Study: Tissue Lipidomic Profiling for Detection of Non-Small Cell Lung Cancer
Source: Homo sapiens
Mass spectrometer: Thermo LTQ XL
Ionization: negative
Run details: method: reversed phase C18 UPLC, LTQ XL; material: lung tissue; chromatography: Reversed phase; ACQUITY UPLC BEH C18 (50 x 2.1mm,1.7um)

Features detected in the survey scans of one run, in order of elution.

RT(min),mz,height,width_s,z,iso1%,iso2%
3.45,170.8322,2.2e5,17,-,-,-
3.45,473.2824,2.1e5,15,-,-,-
3.45,130.8738,1.6e5,15,-,-,-
3.45,168.8351,1.5e5,17,-,-,-
3.45,309.2798,1.1e5,8,-,-,-
3.45,423.3269,1.0e5,23,-,-,-
3.45,185.8647,1.0e5,18,-,-,-
3.45,436.1559,9.0e4,12,-,-,-
3.45,214.9929,8.1e4,47,-,-,-
3.45,201.9248,7.7e4,18,-,-,-
3.45,367.2640,7.1e4,32,-,-,-
3.45,565.0955,7.0e4,13,-,-,-
3.45,340.8354,7.0e4,27,-,-,-
3.45,469.0107,6.4e4,132,-,-,-
3.45,445.0107,5.9e4,49,-,-,-
3.45,168.8743,5.7e4,8,-,-,-
3.45,562.9948,5.1e4,30,-,-,-
3.45,509.0045,5.0e4,183,-,-,-
3.45,335.0133,5.0e4,54,-,-,-
3.45,549.0171,4.8e4,47,-,-,-
3.45,457.0105,4.7e4,73,-,-,-
3.45,493.0109,4.7e4,137,-,-,-
3.45,231.0046,4.7e4,75,-,-,-
3.45,162.0186,4.6e4,186,-,-,-
3.45,281.0022,4.3e4,37,-,-,-
3.45,429.0165,4.3e4,12,-,-,-
3.45,284.9803,4.1e4,56,-,-,-
3.45,530.9890,4.1e4,49,-,-,-
3.45,322.9776,4.0e4,35,-,-,-
3.45,560.9985,3.9e4,25,-,-,-
3.48,505.3325,1.5e5,13,1,38,-
3.48,160.8470,1.0e5,17,-,-,-
3.48,162.8310,9.6e4,20,-,-,-
3.48,394.8905,8.7e4,22,-,-,-
3.48,162.8436,8.3e4,18,-,-,-
3.48,256.7715,7.3e4,156,-,-,-
3.48,273.0166,7.2e4,34,-,-,-
3.48,232.9836,7.1e4,134,-,-,-
3.48,181.8521,7.0e4,171,-,-,-
3.48,540.9918,6.5e4,145,-,-,-
